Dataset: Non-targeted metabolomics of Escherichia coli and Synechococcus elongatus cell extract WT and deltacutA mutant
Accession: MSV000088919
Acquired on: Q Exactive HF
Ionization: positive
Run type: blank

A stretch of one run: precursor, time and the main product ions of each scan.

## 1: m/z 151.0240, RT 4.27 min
- ++ [5-30%]: 74.0082 109.0645
- +++ [30-100%]: 133.0347 151.0239

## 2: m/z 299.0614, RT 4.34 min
- + [0-5%]: 126.8446
- ++ [5-30%]: 281.0524 283.0305 285.0291
- +++ [30-100%]: 216.7592 299.0616

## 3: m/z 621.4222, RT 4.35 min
- + [0-5%]: 321.7580 541.3091
- ++ [5-30%]: 147.1856 185.1590
- +++ [30-100%]: 74.0969 183.1621

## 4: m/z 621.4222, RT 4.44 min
- + [0-5%]: 296.0720
- ++ [5-30%]: 147.1853 185.1589
- +++ [30-100%]: 74.0969 183.1620

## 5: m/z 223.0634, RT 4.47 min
- ++ [5-30%]: 56.9652 73.0472 82.0967 87.0618 91.0574 100.9908 112.9913 116.9182 207.0330 209.0116
- +++ [30-100%]: 131.0015 149.0121 167.0224 223.0646

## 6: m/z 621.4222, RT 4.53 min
- ++ [5-30%]: 147.1855 185.1594
- +++ [30-100%]: 74.0970 183.1623

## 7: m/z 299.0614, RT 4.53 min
- + [0-5%]: 81.9640 183.0997
- ++ [5-30%]: 266.9995 281.0497 283.0305
- +++ [30-100%]: 299.0617

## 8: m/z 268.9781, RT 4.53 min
- + [0-5%]: 106.1388 209.8179
- ++ [5-30%]: 131.0018 145.0503 149.0126 177.0075 224.2491
- +++ [30-100%]: 268.9771

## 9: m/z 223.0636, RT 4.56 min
- ++ [5-30%]: 56.9653 73.0473 91.0577 93.0544 98.9755 112.9912 118.9187 173.1457 207.0335
- +++ [30-100%]: 131.0016 149.0122 167.0224 209.0111 223.0655

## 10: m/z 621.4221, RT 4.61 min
- + [0-5%]: 419.1143
- ++ [5-30%]: 147.1853 185.1594 216.7717 303.3308
- +++ [30-100%]: 74.0970 183.1622

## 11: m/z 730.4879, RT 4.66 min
- + [0-5%]: 272.9620 465.5081
- ++ [5-30%]: 147.1853 185.1582 292.2267 403.2866 412.9394
- +++ [30-100%]: 74.0970 183.1623

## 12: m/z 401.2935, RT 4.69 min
- + [0-5%]: 147.1856 303.3146
- ++ [5-30%]: 183.1622
- +++ [30-100%]: 74.0970

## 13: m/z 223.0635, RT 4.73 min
- ++ [5-30%]: 56.9654 73.0472 86.9759 91.0576 100.9915 107.9290 167.0225 207.0327 209.0115
- +++ [30-100%]: 131.0015 149.0120 223.0657

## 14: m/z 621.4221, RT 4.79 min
- + [0-5%]: 134.1243 148.8471
- ++ [5-30%]: 147.1851 185.1587 219.9487
- +++ [30-100%]: 74.0969 183.1621

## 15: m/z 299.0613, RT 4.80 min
- ++ [5-30%]: 74.0968 266.9969 283.0306 285.0277
- +++ [30-100%]: 299.0613

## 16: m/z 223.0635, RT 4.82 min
- ++ [5-30%]: 53.0210 56.9653 73.0472 91.0573 207.0330 209.0115
- +++ [30-100%]: 131.0017 149.0119 167.0226 223.0643

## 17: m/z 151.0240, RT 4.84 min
- ++ [5-30%]: 123.0811
- +++ [30-100%]: 133.0345 151.0241

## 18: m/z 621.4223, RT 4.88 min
- + [0-5%]: 303.3336 511.9047
- ++ [5-30%]: 147.1854 185.1589
- +++ [30-100%]: 74.0969 183.1623

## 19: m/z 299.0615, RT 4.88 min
- + [0-5%]: 266.9981
- ++ [5-30%]: 283.0300 285.0281
- +++ [30-100%]: 299.0615

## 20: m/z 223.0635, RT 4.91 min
- + [0-5%]: 52.0682 52.9640 80.9789
- ++ [5-30%]: 56.9654 73.0472 91.0576 131.0018 167.0225 172.0271 207.0325 209.0112
- +++ [30-100%]: 149.0121 223.0667

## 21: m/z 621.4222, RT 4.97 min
- ++ [5-30%]: 147.1856 185.1585
- +++ [30-100%]: 74.0970 183.1621

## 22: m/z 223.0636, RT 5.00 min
- + [0-5%]: 126.0994
- ++ [5-30%]: 56.9655 57.0705 73.0473 91.0579 100.9914 112.9912 141.0369 167.0227 207.0332 209.0117 223.0663
- +++ [30-100%]: 131.0015 149.0123

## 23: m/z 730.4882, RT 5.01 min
- + [0-5%]: 66.0420 73.9378 195.8773 203.0735 644.4227
- ++ [5-30%]: 147.1852 185.1586 292.2292 303.3405
- +++ [30-100%]: 74.0969 183.1623

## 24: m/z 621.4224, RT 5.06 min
- + [0-5%]: 55.0576 303.3428 601.1705
- ++ [5-30%]: 147.1852 185.1587 218.1637
- +++ [30-100%]: 74.0969 183.1623

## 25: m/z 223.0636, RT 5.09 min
- + [0-5%]: 105.0164
- ++ [5-30%]: 56.9653 73.0471 91.0575 100.9913 112.9905 115.0646 172.0279 207.0322 209.0111
- +++ [30-100%]: 131.0017 149.0121 167.0226 223.0653

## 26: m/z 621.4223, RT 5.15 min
- + [0-5%]: 54.8976 57.9185 166.9346 222.8475 273.3405 279.0594 319.3061 419.1728 516.8864
- ++ [5-30%]: 147.1853 185.1591 222.8687
- +++ [30-100%]: 74.0970 183.1622

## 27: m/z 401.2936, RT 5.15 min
- + [0-5%]: 147.1853
- ++ [5-30%]: 183.1619 218.1657
- +++ [30-100%]: 74.0970

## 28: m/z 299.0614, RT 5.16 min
- ++ [5-30%]: 53.9768 91.0573 110.9712 184.9160 225.8562 266.9979 283.0300 285.0269
- +++ [30-100%]: 299.0609

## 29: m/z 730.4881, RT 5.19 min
- + [0-5%]: 53.9921 61.9924 273.1396 285.6866 303.3189 499.3332 519.5845
- ++ [5-30%]: 147.1852 185.1586 219.9206 219.9450
- +++ [30-100%]: 74.0970 183.1621

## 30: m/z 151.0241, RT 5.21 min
- ++ [5-30%]: 109.0647
- +++ [30-100%]: 103.0243 133.0348 151.0228
